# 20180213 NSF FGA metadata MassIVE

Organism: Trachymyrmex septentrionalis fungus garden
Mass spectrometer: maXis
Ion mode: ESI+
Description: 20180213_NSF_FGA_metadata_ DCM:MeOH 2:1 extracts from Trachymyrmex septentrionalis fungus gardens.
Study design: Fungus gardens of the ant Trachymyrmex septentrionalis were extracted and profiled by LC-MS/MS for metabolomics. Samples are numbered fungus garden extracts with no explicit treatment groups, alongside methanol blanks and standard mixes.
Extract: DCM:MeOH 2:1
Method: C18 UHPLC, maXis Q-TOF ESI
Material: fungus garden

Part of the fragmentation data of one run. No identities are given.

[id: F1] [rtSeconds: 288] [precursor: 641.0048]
123.0832 : 322
184.0745 : 221
210.1056 : 227
229.0771 : 227
233.1343 : 279
247.9130 : 224
264.0422 : 261
269.0613 : 281
269.1121 : 259
281.1875 : 236
283.1803 : 290
308.9915 : 339
377.1858 : 244
385.1223 : 239
415.2203 : 264
435.1533 : 253
469.0182 : 279
477.3550 : 230
497.9919 : 287
519.2089 : 313
522.9882 : 227
539.9803 : 233
558.3124 : 230
569.2197 : 281
579.3597 : 279
602.0216 : 1000
608.5496 : 500
622.0351 : 264

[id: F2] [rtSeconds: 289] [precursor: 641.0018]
131.0828 : 139
145.0979 : 111
177.1170 : 134
184.0690 : 139
221.7842 : 162
231.1379 : 145
269.9960 : 141
273.1556 : 189
369.1324 : 148
372.1888 : 153
398.0630 : 111
425.1943 : 188
446.1262 : 134
449.2444 : 150
459.1937 : 119
464.1085 : 116
470.2494 : 115
483.0932 : 141
545.7715 : 122
562.0061 : 115
580.0145 : 156
581.2861 : 145
598.3105 : 121
602.0179 : 1000
603.0027 : 118
638.1848 : 139
639.3387 : 133
641.0056 : 212

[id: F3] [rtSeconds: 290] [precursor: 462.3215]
109.1052 : 76
122.1186 : 44
137.1276 : 44
147.1176 : 44
161.0098 : 66
166.0879 : 122
181.0794 : 50
188.1432 : 86
190.1118 : 60
203.1836 : 76
206.1215 : 46
217.1583 : 69
239.2173 : 64
243.0516 : 61
251.1287 : 41
261.1837 : 51
279.1719 : 52
289.1231 : 47
297.1768 : 52
313.1798 : 45
317.0741 : 55
351.2332 : 49
387.2278 : 48
397.3087 : 58
410.8199 : 60
418.2290 : 51
442.7058 : 63
462.3227 : 1000

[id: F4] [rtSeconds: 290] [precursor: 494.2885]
95.0470 : 198
97.0314 : 270
119.0871 : 298
131.0867 : 291
133.1034 : 210
134.0915 : 159
136.0736 : 175
147.1184 : 279
163.1429 : 238
171.1147 : 154
175.0796 : 147
178.0909 : 226
183.1284 : 151
192.8441 : 151
201.1649 : 168
212.1221 : 175
237.1488 : 149
256.2076 : 152
261.2106 : 168
265.1608 : 156
304.2668 : 179
305.2643 : 151
311.1401 : 156
335.2520 : 1000
336.2578 : 186
381.1628 : 240
458.2940 : 179
465.2180 : 159

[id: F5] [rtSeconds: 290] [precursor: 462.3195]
101.0583 : 60
121.0649 : 112
123.0391 : 72
162.1028 : 50
189.1582 : 48
203.1445 : 57
205.0461 : 65
217.0996 : 57
233.0847 : 47
235.0978 : 54
253.0753 : 49
256.0973 : 64
267.1730 : 53
278.1138 : 62
279.2041 : 52
282.2310 : 51
289.1274 : 48
321.1878 : 60
335.1849 : 60
375.2391 : 60
377.2201 : 58
400.2938 : 62
401.2981 : 56
404.2098 : 47
413.2992 : 52
428.2575 : 47
442.3293 : 51
462.3238 : 1000

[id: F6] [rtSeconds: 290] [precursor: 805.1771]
147.0127 : 173
147.0436 : 1000
148.0490 : 104
169.0278 : 154
169.1013 : 98
177.1609 : 99
201.1558 : 105
229.0481 : 181
229.2096 : 99
281.1118 : 122
287.0572 : 109
354.1055 : 108
355.0869 : 112
373.0876 : 178
398.1027 : 106
437.1160 : 141
458.0338 : 97
459.1850 : 152
464.1845 : 110
497.1539 : 111
519.1241 : 542
520.1301 : 261
521.1058 : 141
602.0374 : 99
651.6746 : 140
745.1669 : 98
803.4308 : 100
805.1806 : 223

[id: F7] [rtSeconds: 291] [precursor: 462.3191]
107.0840 : 66
115.0363 : 79
133.1031 : 144
147.0826 : 66
147.1165 : 54
149.0435 : 56
168.0878 : 71
190.1248 : 57
191.0708 : 57
193.0845 : 54
197.0723 : 77
202.1473 : 63
222.0902 : 56
225.0481 : 64
228.0188 : 82
235.0707 : 64
238.9877 : 54
265.1120 : 86
268.0819 : 71
273.0363 : 58
281.1407 : 61
314.0461 : 58
341.2549 : 54
359.2428 : 68
375.2343 : 56
387.2290 : 78
410.2541 : 64
462.3197 : 1000

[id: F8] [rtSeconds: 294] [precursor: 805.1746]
105.0673 : 111
123.0794 : 73
135.1081 : 86
147.0439 : 825
148.0529 : 83
149.0523 : 83
169.0281 : 131
231.1263 : 65
231.1625 : 64
248.8544 : 75
273.0815 : 68
277.9273 : 70
309.0429 : 143
314.1967 : 78
335.2132 : 86
346.1170 : 83
355.1611 : 73
373.0830 : 109
396.0661 : 124
459.1036 : 269
505.2298 : 78
519.1257 : 1000
520.1259 : 243
521.1191 : 103
532.0304 : 77
578.3553 : 75
616.0801 : 75
805.1713 : 222

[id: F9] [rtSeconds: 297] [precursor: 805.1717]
127.0330 : 119
147.0445 : 755
148.0422 : 111
168.0748 : 78
169.0192 : 101
184.0686 : 95
191.0641 : 92
261.1153 : 107
263.1332 : 89
279.1049 : 81
289.1182 : 101
299.1297 : 100
301.1273 : 81
356.0915 : 121
367.1867 : 103
459.1200 : 210
460.1146 : 86
487.1985 : 81
497.1227 : 82
503.1313 : 79
519.1281 : 1000
520.1277 : 442
523.0341 : 91
589.2249 : 114
621.3538 : 91
641.1923 : 81
745.1686 : 88
805.1674 : 206

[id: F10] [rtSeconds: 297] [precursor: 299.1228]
134.0537 : 60
137.0591 : 56
139.1116 : 120
147.1161 : 145
148.0223 : 75
149.9424 : 104
153.9803 : 85
158.9262 : 104
161.1373 : 94
171.1175 : 82
177.0110 : 135
183.1768 : 156
184.0520 : 148
185.0562 : 111
197.0133 : 57
216.8523 : 99
227.1678 : 34
240.2318 : 1000
241.2417 : 140
243.0796 : 80
251.1190 : 91
282.0474 : 57

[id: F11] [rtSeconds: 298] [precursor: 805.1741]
147.0418 : 377
148.0463 : 90
171.0863 : 57
184.0707 : 96
187.0737 : 62
249.1215 : 73
269.1743 : 76
270.1532 : 59
274.2739 : 85
303.1938 : 68
313.0665 : 121
336.9162 : 63
345.1983 : 57
373.0998 : 89
409.1504 : 67
410.1595 : 126
435.2161 : 63
459.0884 : 76
461.0944 : 93
472.0571 : 58
519.1264 : 1000
520.1285 : 190
527.0872 : 62
529.3945 : 58
584.1581 : 70
600.0474 : 62
608.1135 : 62
805.1666 : 153

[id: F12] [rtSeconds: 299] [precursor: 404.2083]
105.0686 : 954
106.0725 : 299
111.0520 : 179
119.0488 : 404
121.0638 : 1000
122.0679 : 147
123.1168 : 169
124.9878 : 183
129.0630 : 169
133.0995 : 187
135.0840 : 177
143.0845 : 267
147.0672 : 195
149.0898 : 169
152.0627 : 251
153.0643 : 410
157.0975 : 157
184.0726 : 359
187.1444 : 159
233.0153 : 207
233.1118 : 203
249.1267 : 171
278.0743 : 163
295.1866 : 149
311.0482 : 149
313.0981 : 173
314.9991 : 177
326.0370 : 239

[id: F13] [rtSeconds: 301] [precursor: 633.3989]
111.1265 : 47
125.0906 : 40
135.0399 : 43
161.0915 : 67
175.1447 : 51
189.1609 : 42
217.1562 : 70
233.1175 : 44
235.1700 : 179
241.1739 : 42
259.1192 : 40
269.0984 : 47
271.1984 : 53
275.1651 : 53
296.0778 : 38
309.1520 : 40
317.2234 : 40
407.3284 : 40
425.3453 : 121
459.2233 : 42
471.3473 : 1000
472.3486 : 541
473.3595 : 83
477.0758 : 46
521.7136 : 42
533.2823 : 45
584.2313 : 42
608.3256 : 42

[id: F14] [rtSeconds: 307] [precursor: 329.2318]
117.0658 : 106
136.9442 : 79
139.0194 : 34
143.0627 : 57
179.0686 : 69
187.1277 : 83
189.1151 : 61
193.0756 : 78
203.0995 : 121
208.0665 : 97
220.1348 : 78
243.0631 : 106
243.1060 : 48
245.1272 : 78
247.1109 : 102
249.1260 : 145
254.1524 : 57
263.1443 : 87
283.1799 : 116
312.2204 : 39
327.1747 : 92
329.2305 : 1000

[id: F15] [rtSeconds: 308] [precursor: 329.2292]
128.0737 : 102
143.0918 : 112
145.1013 : 73
147.0114 : 97
157.1024 : 64
172.9740 : 58
209.8734 : 99
224.0944 : 51
228.8589 : 68
228.9921 : 68
239.1537 : 29
251.1770 : 115
271.0836 : 50
279.1786 : 91
284.1976 : 58
298.1894 : 82
299.1663 : 66
303.1392 : 43
312.3164 : 49
329.2270 : 1000

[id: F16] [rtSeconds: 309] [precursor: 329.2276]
97.0609 : 143
98.9846 : 168
148.8681 : 46
151.0807 : 95
191.1750 : 171
194.8899 : 127
199.1114 : 139
201.0457 : 132
220.1096 : 120
234.1443 : 183
236.1247 : 132
245.0891 : 132
262.0490 : 162
262.1240 : 101
263.1142 : 150
293.1742 : 115
294.1628 : 129
299.1627 : 109
318.1158 : 111
327.1765 : 72
329.2256 : 1000

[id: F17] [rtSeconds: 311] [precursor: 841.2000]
137.0622 : 81
147.0441 : 1000
148.0470 : 216
157.0826 : 81
163.0369 : 65
192.0748 : 66
255.0552 : 60
260.0939 : 81
303.0478 : 102
304.0461 : 57
333.1274 : 74
351.1952 : 78
351.4076 : 60
368.2527 : 94
376.1470 : 85
400.0011 : 59
425.1917 : 77
453.3614 : 65
467.0943 : 73
501.2104 : 72
511.3395 : 96
539.1587 : 97
617.1575 : 61
652.8299 : 70
657.0842 : 72
660.2278 : 84
664.5134 : 62
767.2982 : 73

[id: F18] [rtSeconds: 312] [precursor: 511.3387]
109.0623 : 141
114.0269 : 155
121.0656 : 149
122.0705 : 212
123.1206 : 155
143.0865 : 128
148.1125 : 138
163.0686 : 222
187.0728 : 138
191.1081 : 182
205.1341 : 155
227.0555 : 229
256.9709 : 201
262.1244 : 199
271.1702 : 153
273.1433 : 199
277.0913 : 140
283.0698 : 143
299.1572 : 178
300.1710 : 130
301.0214 : 138
307.1724 : 141
329.1868 : 170
363.2128 : 153
387.1822 : 157
440.8215 : 140
509.3212 : 340
511.3398 : 1000

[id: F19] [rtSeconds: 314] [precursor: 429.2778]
97.0531 : 266
99.0397 : 131
121.0930 : 203
123.1140 : 145
159.0728 : 209
159.1135 : 203
177.1987 : 153
183.1193 : 131
184.0666 : 217
185.1327 : 178
193.1585 : 106
199.0164 : 135
223.1159 : 127
242.1537 : 114
253.2419 : 170
261.1417 : 131
271.0930 : 121
301.1749 : 117
303.1462 : 149
330.1251 : 125
343.1263 : 117
347.1788 : 115
367.1228 : 153
387.2397 : 252
397.2287 : 155
401.1905 : 141
426.3437 : 147
429.2776 : 1000

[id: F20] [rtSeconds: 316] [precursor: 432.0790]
108.0575 : 254
111.0816 : 146
119.0473 : 132
121.0946 : 187
123.0739 : 168
131.0882 : 187
143.0798 : 163
147.0429 : 1000
148.0451 : 205
161.0973 : 168
203.1451 : 143
203.1766 : 201
207.1004 : 172
271.0750 : 201
272.1394 : 197
293.1137 : 203
294.9880 : 159
300.1710 : 133
309.1845 : 144
319.1841 : 155
325.0001 : 452
326.0024 : 183
326.0213 : 177
337.2820 : 148
343.0123 : 353
344.1800 : 174
361.0151 : 492
362.0204 : 190

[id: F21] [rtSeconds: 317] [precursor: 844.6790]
119.0504 : 43
147.0440 : 1000
148.0472 : 133
169.0284 : 64
170.0272 : 37
187.0307 : 26
190.0977 : 28
191.0331 : 64
203.1000 : 31
288.0657 : 34
295.0505 : 36
355.0846 : 388
356.0730 : 49
363.1798 : 32
415.1015 : 54
441.0942 : 28
459.1001 : 31
501.1182 : 94
502.1146 : 36
539.1654 : 103
540.1766 : 38
561.1412 : 700
562.1486 : 56
644.0132 : 208
645.0056 : 60
765.1819 : 36
787.1659 : 28
804.1310 : 48

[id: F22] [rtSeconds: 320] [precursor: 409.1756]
103.0039 : 93
109.0984 : 69
117.0692 : 63
137.0956 : 65
139.0768 : 74
143.0042 : 69
162.0976 : 98
172.1258 : 54
174.1344 : 49
174.9996 : 87
184.1237 : 58
185.1271 : 63
207.0193 : 80
211.0249 : 91
229.1993 : 78
237.9131 : 61
239.0904 : 78
243.0946 : 50
244.9643 : 49
257.0389 : 53
280.0891 : 47
283.1113 : 62
297.0490 : 44
303.1661 : 111
331.1206 : 51
346.2072 : 52
389.0850 : 69
409.1723 : 1000

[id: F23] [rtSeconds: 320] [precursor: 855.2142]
147.0425 : 1000
147.1016 : 66
148.0446 : 120
177.0517 : 116
178.0573 : 80
210.0658 : 66
213.1035 : 82
229.1174 : 77
287.1945 : 89
311.0819 : 62
331.1349 : 85
343.0316 : 71
363.1756 : 62
367.1277 : 62
367.2405 : 85
467.0568 : 68
471.2159 : 70
487.0207 : 93
501.2778 : 80
505.0045 : 89
515.3124 : 63
525.0676 : 66
539.1475 : 66
540.1587 : 75
625.1562 : 86
797.3553 : 84
809.0510 : 80
848.2610 : 66

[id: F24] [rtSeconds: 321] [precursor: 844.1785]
147.0434 : 967
148.0459 : 220
169.0280 : 180
267.1100 : 62
287.0444 : 67
308.0263 : 89
337.0731 : 57
355.0785 : 463
387.2094 : 61
399.0922 : 63
415.1019 : 147
459.1062 : 171
476.5080 : 70
501.1418 : 105
539.1623 : 82
561.1387 : 1000
562.1378 : 354
573.7488 : 64
579.1901 : 68
615.0525 : 62
625.7897 : 61
671.1461 : 64
717.1159 : 64
787.1825 : 102
803.1098 : 68
804.1346 : 114
841.3395 : 67
842.3622 : 61

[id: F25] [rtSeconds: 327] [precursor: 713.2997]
111.1148 : 161
155.0864 : 141
161.0550 : 198
212.1491 : 204
226.1268 : 177
227.1226 : 146
259.0744 : 148
271.1686 : 202
291.0175 : 154
297.1649 : 157
301.0894 : 170
329.2415 : 173
379.2524 : 139
388.0995 : 143
401.1051 : 152
413.1508 : 139
438.2003 : 322
443.2490 : 132
513.1364 : 170
525.4719 : 129
527.3315 : 152
529.2635 : 143
540.2499 : 145
593.2609 : 466
594.2618 : 132
653.2677 : 748
654.2822 : 213
713.2986 : 1000

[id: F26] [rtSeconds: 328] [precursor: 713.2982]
147.0520 : 237
149.0222 : 150
182.1611 : 155
183.1128 : 299
195.0052 : 198
197.1283 : 170
211.1526 : 144
225.1353 : 185
229.1720 : 189
271.1646 : 168
315.1924 : 211
337.1403 : 153
413.1994 : 187
437.1975 : 213
473.1987 : 146
491.5167 : 159
505.2148 : 151
533.2321 : 209
545.9499 : 151
593.2678 : 417
628.3362 : 185
633.0297 : 168
653.2990 : 594
654.2521 : 179
680.2286 : 168
693.2595 : 181
697.9952 : 153
713.2974 : 1000

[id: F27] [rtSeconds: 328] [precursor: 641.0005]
103.0419 : 427
120.0794 : 252
125.0308 : 238
142.0291 : 262
175.1439 : 381
179.1085 : 297
191.0681 : 308
193.1276 : 308
217.1323 : 266
293.0543 : 241
293.1895 : 350
297.1461 : 510
324.1081 : 486
338.2041 : 234
351.1346 : 248
359.1357 : 336
379.1811 : 245
385.1598 : 269
441.1752 : 381
451.2233 : 294
530.2520 : 259
540.0078 : 336
559.2681 : 318
599.1556 : 266
602.0214 : 1000
622.0504 : 259
638.2875 : 514
641.0013 : 238

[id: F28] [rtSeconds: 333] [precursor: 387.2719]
103.0548 : 115
151.0771 : 97
152.0791 : 78
160.9831 : 96
167.0404 : 118
175.0164 : 67
179.0263 : 56
184.0693 : 33
184.1021 : 78
191.1121 : 55
191.1432 : 83
200.9815 : 87
204.0045 : 56
210.9610 : 74
217.1194 : 115
217.1523 : 71
230.0663 : 45
238.1491 : 70
243.1149 : 64
293.1079 : 54
345.0877 : 40
347.0830 : 39
373.7452 : 52
387.2690 : 1000

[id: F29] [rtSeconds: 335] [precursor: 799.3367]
119.0780 : 97
135.0792 : 82
149.1042 : 76
157.0859 : 80
159.1207 : 109
177.0918 : 120
181.1186 : 80
184.0739 : 253
237.1663 : 243
297.1871 : 142
309.1122 : 93
318.1832 : 82
322.0786 : 105
374.0888 : 82
400.0226 : 76
499.2827 : 82
515.1954 : 89
559.9625 : 81
620.2955 : 77
623.1518 : 81
653.4149 : 81
679.2968 : 133
711.3744 : 91
735.3470 : 83
739.3411 : 165
740.3232 : 144
754.0002 : 107
799.3425 : 1000

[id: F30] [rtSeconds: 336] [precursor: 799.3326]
120.9556 : 129
124.0757 : 153
130.0721 : 198
168.0636 : 131
184.0730 : 237
212.0837 : 187
237.1563 : 165
297.1786 : 182
297.1940 : 198
299.0445 : 158
312.1227 : 156
337.1022 : 313
350.1248 : 152
357.2142 : 182
371.0789 : 132
401.1607 : 160
421.2572 : 131
442.1766 : 177
454.1124 : 129
481.2924 : 139
487.1329 : 166
534.3136 : 140
602.0480 : 134
679.3005 : 221
739.3071 : 400
766.4924 : 148
797.4516 : 131
799.3359 : 1000

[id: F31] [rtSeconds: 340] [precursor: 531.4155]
99.0546 : 263
100.0759 : 183
103.0480 : 229
105.0714 : 216
107.0789 : 161
110.1300 : 168
123.1140 : 241
135.1151 : 148
139.0347 : 203
173.1038 : 148
177.1611 : 243
179.1405 : 170
197.1299 : 163
201.1194 : 179
203.1832 : 210
213.1661 : 168
217.1642 : 207
229.1935 : 205
237.1867 : 146
241.1889 : 247
255.2177 : 172
259.2005 : 216
267.1640 : 199
293.0642 : 177
453.2926 : 170
456.3849 : 152
467.1563 : 170
531.4141 : 1000

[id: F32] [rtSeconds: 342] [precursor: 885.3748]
131.0885 : 104
133.1036 : 92
184.0723 : 122
193.1131 : 102
207.0998 : 102
212.1467 : 95
235.0922 : 105
263.1789 : 188
265.1604 : 115
273.1375 : 116
281.0491 : 97
353.2079 : 112
369.1009 : 126
388.2379 : 99
415.3176 : 90
495.2480 : 111
509.1793 : 91
531.4160 : 92
585.2479 : 97
600.1265 : 100
644.0025 : 90
705.3051 : 158
765.3497 : 150
825.3551 : 233
826.3632 : 136
827.3810 : 91
828.5855 : 112
885.3724 : 1000

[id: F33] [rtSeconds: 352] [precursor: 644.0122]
115.0863 : 106
123.0835 : 103
137.0981 : 111
177.0925 : 107
193.1204 : 132
222.9723 : 121
231.0722 : 118
233.1155 : 102
261.1189 : 101
267.0167 : 107
286.0858 : 117
317.1738 : 140
336.2290 : 128
369.0182 : 128
372.1993 : 105
403.2109 : 120
405.1257 : 113
479.3459 : 118
520.2151 : 101
554.2352 : 133
555.2340 : 162
589.3157 : 162
602.0435 : 166
603.0308 : 103
641.2407 : 128
641.4060 : 1000
642.2295 : 158
642.4073 : 700

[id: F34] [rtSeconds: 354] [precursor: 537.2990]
105.0339 : 226
145.1042 : 142
147.0462 : 132
153.0963 : 116
183.9991 : 159
190.9723 : 114
210.1087 : 174
213.0125 : 126
216.1849 : 122
217.1263 : 134
217.1863 : 116
229.1243 : 132
232.0712 : 119
238.1483 : 117
273.0410 : 174
301.1790 : 117
303.1965 : 111
313.2791 : 135
336.1757 : 131
339.1824 : 121
366.2069 : 126
403.7481 : 114
405.3347 : 126
409.9883 : 185
415.2342 : 131
461.2987 : 132
467.2173 : 129
537.2991 : 1000

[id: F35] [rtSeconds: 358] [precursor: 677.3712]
165.0861 : 117
187.1168 : 135
215.0764 : 110
239.1804 : 132
251.2016 : 109
261.1597 : 142
289.1759 : 150
295.0074 : 137
301.1719 : 133
333.0023 : 110
357.1203 : 99
365.1504 : 114
365.1990 : 137
375.2696 : 115
382.2054 : 114
391.1734 : 133
467.3253 : 99
503.3372 : 114
515.3198 : 249
526.6418 : 137
537.2459 : 152
538.2614 : 109
563.2815 : 143
578.7602 : 194
602.2154 : 107
614.3722 : 105
616.3293 : 102
677.3710 : 1000

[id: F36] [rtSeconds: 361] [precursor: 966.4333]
141.0458 : 46
147.0410 : 111
221.1250 : 69
229.1433 : 53
253.0761 : 45
259.2017 : 72
261.1596 : 45
287.0500 : 55
292.1424 : 50
308.2083 : 50
394.7064 : 45
404.2599 : 53
405.2495 : 56
444.1919 : 48
503.1163 : 50
517.2675 : 58
523.3100 : 48
585.3889 : 55
606.3480 : 46
635.4623 : 55
710.8091 : 58
847.3754 : 147
906.4009 : 131
906.4539 : 97
906.5091 : 56
907.4095 : 77
963.4531 : 67
966.4385 : 1000

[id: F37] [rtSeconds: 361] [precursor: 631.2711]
105.0681 : 145
117.0713 : 406
129.0696 : 95
131.0889 : 115
145.0998 : 262
147.1070 : 96
157.1026 : 125
169.1002 : 176
182.0997 : 149
183.1028 : 116
207.1120 : 118
249.1650 : 238
250.1716 : 108
255.1042 : 116
273.1745 : 98
281.1130 : 111
309.1797 : 179
348.2159 : 123
349.2543 : 96
387.2159 : 110
392.2578 : 130
407.1788 : 96
451.2273 : 151
473.2741 : 101
511.2209 : 319
571.2570 : 307
572.2689 : 200
631.2697 : 1000

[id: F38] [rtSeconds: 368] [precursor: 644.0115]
157.0522 : 53
163.0848 : 51
215.1924 : 72
223.2087 : 85
242.9272 : 58
279.2190 : 53
303.8262 : 55
333.0978 : 53
365.1291 : 75
366.1433 : 55
369.2120 : 57
376.2224 : 53
377.2818 : 56
386.1652 : 57
387.1657 : 65
433.2528 : 54
465.2219 : 52
492.6609 : 53
515.3270 : 66
569.2750 : 57
581.2861 : 133
582.2800 : 52
602.0182 : 65
603.0205 : 108
610.2862 : 57
641.2998 : 1000
642.3044 : 374
644.0116 : 109

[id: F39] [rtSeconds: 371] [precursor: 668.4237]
132.1032 : 102
147.0446 : 87
159.1125 : 124
184.0845 : 87
185.1588 : 93
217.1192 : 87
231.1692 : 245
236.1987 : 174
256.1316 : 173
262.0804 : 92
264.1953 : 498
265.1988 : 145
282.2050 : 335
323.2358 : 160
333.2167 : 124
351.2233 : 430
358.2120 : 97
371.2036 : 114
374.2456 : 118
402.2424 : 119
420.2503 : 238
438.2581 : 103
443.2598 : 92
509.3178 : 92
540.0024 : 112
622.0283 : 1000
623.0236 : 202
668.4206 : 102

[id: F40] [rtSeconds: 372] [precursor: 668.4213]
134.0952 : 62
143.0812 : 61
149.0942 : 69
155.1125 : 60
159.1094 : 62
172.1180 : 74
175.1109 : 60
207.1025 : 68
212.0924 : 67
231.1734 : 116
251.1294 : 66
253.2562 : 89
256.1273 : 125
280.2706 : 66
283.0867 : 70
289.0731 : 64
323.2315 : 91
333.0040 : 67
351.2300 : 95
384.2499 : 71
399.2314 : 69
420.2472 : 87
437.2912 : 68
455.9557 : 61
538.0024 : 67
540.0270 : 71
622.0302 : 1000
623.0258 : 155

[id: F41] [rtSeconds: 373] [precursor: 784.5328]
97.0637 : 241
112.1096 : 231
121.1081 : 218
185.1305 : 271
186.1290 : 239
227.1737 : 698
233.1668 : 490
261.1562 : 482
279.2457 : 245
298.2112 : 1000
329.2184 : 476
332.2010 : 258
340.2584 : 317
374.2445 : 403
383.2915 : 271
411.2949 : 493
417.2778 : 268
418.2913 : 226
442.3142 : 212
445.2850 : 620
513.3442 : 279
514.3428 : 325
530.3745 : 568
558.3490 : 386
559.3621 : 394
642.7635 : 241
757.5409 : 250
784.5267 : 336

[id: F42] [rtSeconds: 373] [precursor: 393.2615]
120.9752 : 118
124.9959 : 110
139.0403 : 174
149.0247 : 129
157.1001 : 139
165.1233 : 135
167.0992 : 166
179.8530 : 172
184.0745 : 154
199.1482 : 183
201.1680 : 137
211.0658 : 172
219.1071 : 131
220.1057 : 116
225.1896 : 137
227.1651 : 139
229.0796 : 170
252.0913 : 183
267.0582 : 100
275.1965 : 118
278.1366 : 102
284.0523 : 114
309.1652 : 125
310.1745 : 118
335.2293 : 102
362.2224 : 189
363.2218 : 149
393.2615 : 1000

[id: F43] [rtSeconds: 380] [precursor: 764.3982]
139.0768 : 63
181.0520 : 54
184.0700 : 171
185.1181 : 62
205.1111 : 63
237.1083 : 65
257.0597 : 62
277.9889 : 52
306.0656 : 74
331.1519 : 51
362.2257 : 140
363.2257 : 153
365.1379 : 211
366.1446 : 99
381.1269 : 53
381.2136 : 83
382.2369 : 53
389.2342 : 49
421.2375 : 58
422.2515 : 1000
423.2491 : 211
430.2193 : 59
450.2565 : 58
463.3073 : 47
559.0221 : 51
577.6981 : 48
704.4332 : 58
747.3986 : 48

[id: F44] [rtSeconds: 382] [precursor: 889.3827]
147.1199 : 96
153.0687 : 117
160.1152 : 86
169.1092 : 118
181.0972 : 114
184.0743 : 135
235.1608 : 95
238.1275 : 104
291.2101 : 96
321.0808 : 110
328.1994 : 88
336.1778 : 88
337.2748 : 90
339.1491 : 88
369.1003 : 87
376.6745 : 85
379.2197 : 106
420.2084 : 83
429.9955 : 86
433.2395 : 87
489.0827 : 86
547.3610 : 235
706.8388 : 83
709.3116 : 136
769.3565 : 133
829.3754 : 421
830.3698 : 95
889.3898 : 1000

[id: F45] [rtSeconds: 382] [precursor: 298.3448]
158.1872 : 95
159.1889 : 32
165.9800 : 148
184.1993 : 28
186.2191 : 271
187.2215 : 39
212.1242 : 38
227.0573 : 52
239.1361 : 57
242.1350 : 40
251.1033 : 29
273.1485 : 59
280.0881 : 38
298.3432 : 1000

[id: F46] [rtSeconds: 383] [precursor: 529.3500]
133.0985 : 332
163.1152 : 219
163.1454 : 193
175.1453 : 210
177.1673 : 196
187.1460 : 154
188.9146 : 140
191.1797 : 188
193.1545 : 139
217.1570 : 283
218.1589 : 160
227.0430 : 134
261.1509 : 133
268.1233 : 136
289.1791 : 200
393.3046 : 231
395.2666 : 157
403.2692 : 134
405.3097 : 338
421.3097 : 246
423.3276 : 186
439.3217 : 863
451.3216 : 933
451.3698 : 148
452.3203 : 260
465.3094 : 165
469.3249 : 1000
529.3478 : 276

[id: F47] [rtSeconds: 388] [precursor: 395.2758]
131.0823 : 112
143.0772 : 134
153.0882 : 136
171.1025 : 133
179.1446 : 54
194.1069 : 56
199.0964 : 112
203.1491 : 117
216.1414 : 131
236.1239 : 102
254.1293 : 142
282.1028 : 123
284.0530 : 126
285.2220 : 126
285.3058 : 45
300.7094 : 54
303.0825 : 150
323.1355 : 134
323.3346 : 75
325.2522 : 171
337.1911 : 50
353.1825 : 85
393.2207 : 73
393.2786 : 137
395.2774 : 1000

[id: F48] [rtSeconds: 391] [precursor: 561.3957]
133.0953 : 117
144.0647 : 106
184.9922 : 110
227.0981 : 124
234.1098 : 115
243.9249 : 96
267.1346 : 83
269.1503 : 82
273.1171 : 94
274.2254 : 84
286.2528 : 96
328.0852 : 98
339.9908 : 93
345.2174 : 103
361.1998 : 73
365.1783 : 80
391.2530 : 103
393.1885 : 86
408.1334 : 78
413.9971 : 84
420.1563 : 77
431.2412 : 88
503.3715 : 105
515.1378 : 82
519.3203 : 75
532.4019 : 87
559.2385 : 110
561.3954 : 1000

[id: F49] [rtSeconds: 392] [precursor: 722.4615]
95.0857 : 49
184.0722 : 1000
185.0834 : 108
186.0841 : 73
215.1120 : 64
229.0718 : 62
249.2200 : 54
268.1171 : 71
275.2098 : 51
276.1418 : 73
281.1259 : 63
327.1574 : 78
338.1653 : 69
341.3170 : 52
381.1630 : 60
396.1133 : 52
407.2325 : 57
442.2441 : 51
511.7715 : 50
520.3771 : 52
525.2864 : 60
551.4976 : 210
552.5118 : 51
574.4963 : 60
646.4261 : 55
673.4448 : 66
701.5740 : 63
720.4735 : 55

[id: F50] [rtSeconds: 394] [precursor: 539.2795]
109.0998 : 57
121.1174 : 63
123.1083 : 56
137.0877 : 58
155.1102 : 58
165.0870 : 463
165.1411 : 85
166.0938 : 107
183.1023 : 444
184.0773 : 60
184.1044 : 108
201.1125 : 104
215.0804 : 72
224.9877 : 53
225.1120 : 1000
240.1922 : 61
243.1537 : 106
281.0780 : 61
285.1356 : 83
305.2354 : 62
338.3152 : 57
365.2507 : 71
367.1349 : 104
396.2539 : 53
420.2376 : 103
479.2709 : 82
480.2788 : 54
501.3794 : 53

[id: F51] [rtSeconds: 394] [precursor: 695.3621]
184.0719 : 47
204.1068 : 24
217.0977 : 29
225.2222 : 32
230.0806 : 23
268.0861 : 23
268.1700 : 27
307.0898 : 24
314.1679 : 26
331.2312 : 38
333.1161 : 24
354.3201 : 27
367.2146 : 23
375.2261 : 25
385.3370 : 35
402.2270 : 25
418.7512 : 25
441.3359 : 27
471.2476 : 27
523.4686 : 70
524.4894 : 28
533.2733 : 22
540.3380 : 32
557.3828 : 40
606.4186 : 23
692.3752 : 24
693.4158 : 24
695.3667 : 1000
